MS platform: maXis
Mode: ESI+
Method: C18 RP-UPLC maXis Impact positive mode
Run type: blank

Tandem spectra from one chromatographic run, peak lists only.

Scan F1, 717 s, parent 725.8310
strong (>30%): 725.832
medium (5-30%): 389.263 409.269 409.774 467.321 496.334 563.382
weak (<5%): 233.176 438.284 496.830 505.331 555.373 621.412 679.461

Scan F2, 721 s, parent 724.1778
strong (>30%): 351.223 371.241 380.243 389.254 409.264 409.763 438.294 467.314 496.331 505.333 525.346 525.851 554.386 563.382 583.392 621.421 641.434

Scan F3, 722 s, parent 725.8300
strong (>30%): 725.831
weak (<5%): 351.226 380.250 409.270 438.288 438.791 447.291 467.308 496.331 505.336 525.352 525.858 583.390 621.417 641.434 679.469 680.449

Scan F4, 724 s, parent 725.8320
strong (>30%): 725.830
weak (<5%): 115.073 174.073 351.222 409.269 438.780 467.305 496.331 496.825 505.335 525.352 612.431 621.417 641.439 679.464

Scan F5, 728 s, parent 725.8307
strong (>30%): 725.830
weak (<5%): 175.133 313.196 342.213 351.225 380.246 389.255 409.269 409.764 438.288 438.784 447.291 467.311 496.330 496.829 505.338 525.350 525.853 526.356 554.373 554.867 563.379 583.388 583.897 603.419 621.421 661.453 679.466

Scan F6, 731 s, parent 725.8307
strong (>30%): 725.831
weak (<5%): 158.965 226.954 252.878 320.864 352.898 388.849 389.251 409.270 438.292 467.306 467.807 496.331 525.354 554.360 621.420 706.149 706.484 707.159
